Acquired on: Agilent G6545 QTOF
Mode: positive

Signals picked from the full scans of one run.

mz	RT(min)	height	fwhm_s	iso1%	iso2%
275.092	2.08	1.8e4	5	18	7
437.142	2.08	1.6e4	5	24	-
331.081	2.08	1.2e4	4	18	-
521.097	2.08	5.8e3	5	28	-
402.159	2.08	3.6e3	6	-	-
547.180	2.08	3.5e3	4	-	-
372.174	2.08	2.9e3	14	-	-
566.244	2.09	7.6e3	5	30	-
427.171	2.09	4.7e3	8	-	-
295.154	2.09	4.0e3	5	26	-
388.179	2.09	3.4e3	4	48	-
413.206	2.09	3.1e3	6	-	-
258.170	2.10	9.8e3	8	18	-
468.223	2.10	7.1e3	5	31	-
671.281	2.10	5.8e3	5	41	-
705.236	2.10	3.9e3	5	47	-
211.131	2.10	3.3e3	9	-	-
437.236	2.11	1.7e4	3	24	-
415.254	2.11	6.3e3	3	24	-
151.039	2.11	3.8e3	4	-	-
661.327	2.12	8.0e3	3	33	-
301.285	2.13	5.1e3	4	-	-
423.214	2.13	4.4e3	5	68	-
619.038	2.13	3.3e3	5	-	-
639.346	2.13	3.1e3	3	-	-
600.156	2.13	1.3e4	5	32	12
605.111	2.13	9.4e3	5	28	-
303.050	2.13	7.5e3	5	19	-
551.105	2.13	6.2e3	5	29	-
547.199	2.14	9.0e3	4	28	-
748.248	2.14	7.7e3	3	34	17
649.181	2.14	5.5e3	4	-	-
317.065	2.14	4.3e3	6	-	-
224.165	2.14	3.1e3	4	-	-
347.168	2.15	1.8e4	9	17	-
135.044	2.15	1.2e4	4	-	-
461.156	2.15	1.1e4	5	31	13
440.192	2.15	8.6e3	9	34	16
397.058	2.15	8.2e3	4	30	-
163.076	2.15	7.4e3	5	18	-
341.157	2.15	5.2e3	5	23	-
367.097	2.15	4.2e3	5	29	-
276.032	2.15	2.9e3	3	-	-
616.204	2.15	2.9e3	5	-	-
255.065	2.16	1.4e4	4	19	-
439.100	2.16	8.9e3	4	25	-
667.234	2.16	8.2e3	4	54	16
415.194	2.16	6.5e3	4	29	-
159.005	2.16	6.3e3	59	-	-
427.091	2.16	5.0e3	4	22	-
349.087	2.16	3.1e3	4	-	-
455.074	2.16	2.9e3	3	-	-
367.136	2.16	2.8e3	18	-	-
678.202	2.17	3.1e3	7	47	-
360.109	2.17	1.8e4	4	27	-
323.111	2.17	1.5e4	4	21	-
455.153	2.17	8.9e3	4	26	-
480.169	2.17	6.6e3	8	30	-
149.060	2.17	5.7e3	4	-	-
339.084	2.17	3.0e3	4	-	-
551.132	2.17	2.9e3	5	-	-
117.980	2.17	2.8e3	152	-	-
534.197	2.18	1.7e4	4	26	-
163.039	2.18	1.2e4	5	13	-
776.243	2.18	1.1e4	3	39	21
317.244	2.18	8.4e3	3	17	-
432.150	2.18	4.6e3	3	27	-
506.202	2.18	3.7e3	4	-	-
382.090	2.18	3.2e3	5	-	-
709.205	2.18	2.8e3	4	-	-
604.202	2.19	1.5e4	9	38	-
371.168	2.19	1.3e4	11	-	-
459.142	2.19	8.1e3	2	-	-
645.265	2.19	7.5e3	4	46	-
264.196	2.19	4.8e3	4	-	-
387.151	2.19	2.8e3	4	-	-
647.160	2.20	8.6e3	4	31	-
131.930	2.20	4.2e3	42	-	-
536.179	2.20	4.0e3	3	34	-
687.156	2.20	3.0e3	3	-	-
182.081	2.20	2.8e3	4	-	-
115.979	2.21	5.9e3	146	-	-
351.077	2.21	5.0e3	4	40	-
662.205	2.21	3.5e3	8	-	-
331.259	2.22	1.9e4	3	20	-
459.131	2.22	8.6e3	3	27	-
532.148	2.22	6.6e3	3	32	-
808.338	2.22	4.7e3	5	56	-
624.193	2.22	4.6e3	3	-	-
625.179	2.22	3.7e3	5	37	-
332.102	2.22	3.5e3	4	-	-
136.075	2.22	3.3e3	6	-	-
375.187	2.22	3.1e3	5	-	-
159.969	2.22	1.2e4	152	-	-
528.244	2.22	8.4e3	4	30	-
771.246	2.22	4.2e3	8	50	-
585.281	2.23	3.8e3	10	47	-
854.192	2.23	3.2e3	3	44	-
365.112	2.24	1.1e4	5	17	-
329.157	2.24	8.6e3	4	20	-
587.260	2.24	4.2e3	4	48	-
703.147	2.24	3.0e3	4	39	-
575.174	2.25	1.9e4	8	31	-
485.200	2.25	4.2e3	4	-	-
244.133	2.25	3.8e3	4	26	-
682.169	2.25	3.7e3	3	31	-
509.106	2.25	3.6e3	6	-	-
447.244	2.25	3.3e3	4	-	-
581.148	2.26	1.0e4	4	27	-
647.194	2.26	4.4e3	8	41	-
725.192	2.26	3.9e3	3	44	-
245.186	2.27	7.2e3	6	20	-
646.196	2.27	5.6e3	4	-	-
652.141	2.27	4.1e3	3	-	-
411.189	2.27	2.8e3	4	-	-
651.153	2.27	6.2e3	4	-	-
279.171	2.27	5.9e3	4	26	-
520.181	2.27	5.3e3	5	31	-
315.087	2.28	1.8e4	3	25	-
591.205	2.28	1.7e4	4	29	11
274.238	2.28	1.1e4	4	19	-
373.126	2.28	7.6e3	5	-	-
629.164	2.28	5.7e3	3	39	19
440.194	2.28	5.0e3	4	-	-
343.136	2.29	1.3e4	5	22	-
432.223	2.29	7.2e3	6	30	-
352.197	2.29	3.6e3	5	-	-
359.115	2.29	3.2e3	4	-	-
239.089	2.29	2.9e3	30	-	-
520.275	2.30	8.3e3	3	26	-
303.102	2.30	4.7e3	5	-	-
195.100	2.30	4.4e3	6	-	-
627.254	2.31	6.5e3	4	34	-
317.099	2.31	4.2e3	4	-	-
520.215	2.31	3.0e3	3	-	-
305.064	2.31	2.8e3	4	-	-
695.184	2.32	6.7e3	3	36	-
711.176	2.32	5.1e3	4	34	-
650.207	2.32	5.0e3	9	41	-
182.191	2.32	4.9e3	5	-	-
654.239	2.32	1.6e4	7	30	11
424.245	2.32	1.5e4	5	27	-
481.262	2.32	1.5e4	3	23	-
406.244	2.32	8.1e3	4	24	-
357.116	2.32	7.9e3	5	-	-
288.217	2.32	5.7e3	4	25	-
291.146	2.32	5.3e3	4	-	-
459.280	2.32	4.0e3	3	27	-
452.229	2.32	3.5e3	10	-	-
363.101	2.32	3.0e3	5	-	-
347.254	2.33	1.5e4	3	19	-
462.140	2.33	1.3e4	4	-	-
286.202	2.33	1.2e4	3	20	-
681.166	2.33	1.1e4	3	36	10
252.087	2.33	7.5e3	5	20	-
206.082	2.33	6.6e3	4	-	-
485.086	2.33	6.2e3	5	28	-
120.081	2.33	5.9e3	5	-	-
258.161	2.33	4.0e3	4	-	-
274.069	2.33	3.5e3	4	-	-
252.086	2.34	7.8e3	4	19	-
365.157	2.34	5.3e3	5	24	-
621.142	2.34	4.6e3	4	38	-
463.137	2.34	4.2e3	6	-	-
427.088	2.34	3.8e3	4	-	-
163.039	2.34	3.7e3	6	-	-
381.132	2.34	3.6e3	3	-	-
624.212	2.34	3.3e3	3	-	-
693.207	2.35	1.4e4	4	37	-
177.055	2.35	8.5e3	6	-	-
332.153	2.35	6.1e3	4	-	-
345.151	2.35	4.7e3	10	-	-
320.150	2.35	4.5e3	4	42	-
602.222	2.35	4.1e3	4	37	-
505.043	2.35	3.7e3	4	29	-
647.158	2.35	3.4e3	3	-	-
181.124	2.35	3.2e3	6	-	-
862.242	2.36	9.6e3	3	44	19
344.113	2.36	9.1e3	4	19	-
546.069	2.36	8.9e3	4	31	16
351.105	2.36	6.6e3	4	22	-
371.172	2.36	5.1e3	5	-	-
243.065	2.36	4.6e3	4	-	-
750.260	2.36	3.6e3	4	53	-
450.269	2.36	3.5e3	5	-	-
373.183	2.36	3.2e3	10	-	-
252.160	2.36	3.1e3	6	-	-
621.212	2.36	2.9e3	4	47	-
271.061	2.37	1.2e4	4	19	-
484.175	2.37	4.7e3	5	26	-
245.040	2.37	4.2e3	4	-	-
373.112	2.37	1.3e4	4	20	-
577.226	2.37	4.3e3	3	-	-
465.101	2.37	4.3e3	4	27	-
251.176	2.37	3.7e3	5	-	-
389.081	2.37	3.0e3	6	-	-
433.113	2.38	1.2e4	4	26	-
368.155	2.38	9.0e3	4	-	-
460.144	2.38	5.6e3	4	-	-
405.049	2.38	3.4e3	4	-	-
